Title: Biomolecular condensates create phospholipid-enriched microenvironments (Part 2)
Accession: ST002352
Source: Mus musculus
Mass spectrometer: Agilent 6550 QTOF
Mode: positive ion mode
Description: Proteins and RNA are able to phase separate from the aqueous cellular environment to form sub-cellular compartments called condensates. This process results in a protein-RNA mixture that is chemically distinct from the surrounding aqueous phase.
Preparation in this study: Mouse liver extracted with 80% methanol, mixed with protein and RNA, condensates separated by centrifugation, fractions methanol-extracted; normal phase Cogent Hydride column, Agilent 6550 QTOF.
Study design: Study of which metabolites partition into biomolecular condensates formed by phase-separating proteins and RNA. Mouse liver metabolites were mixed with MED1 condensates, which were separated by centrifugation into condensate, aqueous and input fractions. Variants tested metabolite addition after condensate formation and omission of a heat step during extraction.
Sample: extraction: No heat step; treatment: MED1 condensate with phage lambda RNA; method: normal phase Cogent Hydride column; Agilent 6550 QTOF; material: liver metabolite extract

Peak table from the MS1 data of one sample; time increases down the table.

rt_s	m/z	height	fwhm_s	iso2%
167	270.3	1.8e4	36	-
168	315.3	3.6e4	20	-
168	251.2	1.8e4	22	-
169	301.2	3.6e4	70	-
169	151.1	3.0e4	14	-
169	95.1	2.4e4	34	-
169	253.2	2.2e4	34	-
169	169.1	1.8e4	21	-
169	259.2	1.8e4	25	-
170	199.2	2.8e4	109	-
170	225.1	2.3e4	60	-
170	253.2	2.2e4	43	-
170	388.3	2.1e4	31	-
170	200.1	2.0e4	18	-
170	258.2	2.0e4	25	-
170	142.0	1.7e4	6	-
171	197.1	2.1e4	26	-
171	202.1	1.7e4	15	-
172	300.3	2.4e4	50	-
172	239.2	2.0e4	34	-
173	276.2	2.5e4	54	-
173	167.1	2.5e4	48	-
173	149.0	2.3e4	55	-
173	416.2	1.9e4	27	-
174	225.2	2.1e4	37	-
174	385.3	1.7e4	16	-
175	432.2	2.9e4	71	-
175	383.4	2.0e4	45	-
175	122.1	1.8e4	14	-
175	381.3	1.6e4	12	-
177	153.1	3.4e4	17	-
179	315.3	3.4e4	16	-
179	357.3	2.3e4	34	-
179	697.3	1.9e4	20	-
179	639.1	1.9e4	37	-
179	256.2	1.3e4	5	-
183	218.1	2.0e4	13	-
184	948.7	2.5e4	12	-
186	902.2	2.1e4	36	-
187	208.1	2.1e4	10	-
189	438.4	1.5e4	17	-
190	345.1	2.0e4	26	-
190	746.6	1.8e4	16	-
193	315.3	3.2e4	36	-
194	860.7	1.9e4	11	-
194	302.2	1.5e4	5	-
196	369.3	1.9e4	16	-
197	332.2	1.7e4	9	-
199	558.1	2.2e4	10	-
200	195.1	3.4e4	29	-
200	419.1	1.7e4	4	-
201	95.1	1.6e4	11	-
204	316.3	1.8e4	16	-
205	121.1	3.5e4	38	-
205	266.1	2.0e4	9	-
206	360.3	1.9e4	21	-
208	246.2	1.9e4	20	-
209	259.1	2.2e4	8	-
214	120.1	2.2e4	9	-
221	553.2	3.2e4	14	-
221	232.1	2.4e4	9	-
221	129.1	2.0e4	10	-
224	877.2	2.6e4	14	-
241	177.1	2.7e4	7	-
244	264.1	3.5e4	19	-
245	415.2	2.7e4	5	-
246	654.3	2.8e4	15	-
247	198.1	3.3e4	7	-
247	191.0	2.8e4	5	-
270	269.2	2.6e4	8	-
276	241.2	2.9e4	46	-
276	269.2	2.8e4	40	-
284	296.1	3.5e4	24	-
284	285.2	2.2e4	8	-
285	213.2	2.4e4	20	-
285	654.3	2.3e4	14	-
286	297.3	2.5e4	24	-
286	609.1	2.4e4	28	-
286	285.2	2.4e4	8	-
286	121.1	2.4e4	18	-
287	255.2	3.2e4	52	-
288	227.2	3.1e4	51	-
288	213.2	2.7e4	24	-
288	255.2	2.6e4	41	-
289	299.3	2.3e4	13	-
290	342.0	2.7e4	28	-
290	283.2	2.2e4	15	-
291	931.2	2.8e4	24	-
291	353.2	2.7e4	34	-
292	313.3	2.6e4	28	-
293	241.2	3.5e4	56	-
293	269.2	3.5e4	55	-
293	285.2	2.5e4	8	-
293	297.2	2.4e4	23	-
294	283.3	2.3e4	19	-
294	271.2	2.1e4	13	-
297	152.1	3.5e4	40	-
297	333.1	3.0e4	49	-
299	61.0	3.2e4	49	-
306	925.2	3.2e4	23	-
316	862.2	3.7e4	7	-
316	168.0	2.6e4	7	-
320	992.2	2.1e4	4	-
327	638.1	2.8e4	18	-
329	333.1	2.8e4	34	-
330	901.2	2.8e4	39	-
400	501.1	3.3e4	4	-
400	918.2	3.2e4	4	-
400	1043.2	3.2e4	5	-
402	418.2	2.9e4	6	-
404	837.2	2.6e4	13	-
424	418.2	2.8e4	7	-
446	520.3	3.1e4	5	-
489	608.1	3.6e4	18	-
497	901.2	2.6e4	40	-
511	144.1	2.7e4	5	-
517	546.3	2.9e4	7	-
517	360.2	2.6e4	5	-
517	402.3	2.5e4	5	-
517	390.2	2.3e4	4	-
517	416.3	2.3e4	4	-
517	416.3	1.9e4	4	-
518	374.3	2.5e4	7	-
518	382.1	2.4e4	4	-
518	388.3	2.4e4	5	-
518	87.1	2.3e4	5	-
518	391.3	2.1e4	5	-
519	399.4	3.1e4	7	-
519	145.1	1.9e4	5	-
528	391.3	2.1e4	7	-
529	374.3	2.5e4	6	-
529	402.3	2.1e4	7	-
529	145.1	2.0e4	6	-
530	382.1	3.7e4	6	-
530	546.3	3.2e4	9	-
530	390.2	2.6e4	6	-
530	667.1	2.4e4	5	-
530	388.3	2.4e4	6	-
530	416.3	2.4e4	6	-
530	360.2	2.3e4	7	-
530	416.3	2.1e4	5	-
530	444.4	2.0e4	4	-
530	430.4	2.0e4	4	-
531	173.1	2.5e4	22	-
531	910.6	1.9e4	4	-
532	297.1	2.4e4	4	-
534	888.6	3.6e4	8	-
538	858.5	3.3e4	8	-
541	356.1	2.4e4	4	-
542	852.2	2.4e4	16	-
545	146.0	2.3e4	7	-
546	834.5	2.3e4	7	-
548	172.1	2.8e4	4	-
549	324.1	2.6e4	9	-
549	241.2	2.3e4	53	-
549	227.2	2.0e4	19	-
550	308.1	3.3e4	9	-
551	173.1	2.3e4	50	-
552	440.1	2.3e4	8	-
552	269.2	2.0e4	37	-
553	734.6	3.4e4	9	-
553	315.3	2.5e4	9	-
553	346.1	1.8e4	8	-
554	272.1	2.9e4	5	-
555	298.1	1.6e4	4	-
556	388.3	2.6e4	10	-
556	145.1	2.1e4	15	-
556	418.3	1.7e4	6	-
556	342.0	1.5e4	9	-
557	346.2	3.3e4	9	-
557	360.2	3.3e4	11	-
557	376.2	3.0e4	10	-
557	374.3	2.9e4	10	-
557	430.3	2.5e4	10	-
557	374.3	2.0e4	8	-
557	414.3	1.9e4	6	-
557	400.3	1.8e4	7	-
557	418.3	1.8e4	8	-
557	432.3	1.7e4	7	-
557	372.3	1.7e4	8	-
557	432.3	1.7e4	6	-
557	260.1	1.7e4	4	-
557	316.2	1.6e4	7	-
557	330.3	1.5e4	4	-
557	460.3	1.4e4	6	-
557	360.3	1.4e4	7	-
557	390.3	1.4e4	4	-
557	344.3	1.3e4	5	-
557	474.3	1.3e4	4	-
558	391.3	3.4e4	27	-
558	754.4	3.4e4	9	-
558	532.3	3.3e4	12	-
558	430.4	2.7e4	9	-
558	196.1	2.7e4	8	-
558	416.3	2.6e4	9	-
558	416.3	2.4e4	9	-
558	388.3	2.3e4	8	-
558	386.3	2.2e4	8	-
558	390.2	2.2e4	8	-
558	386.3	2.0e4	9	-
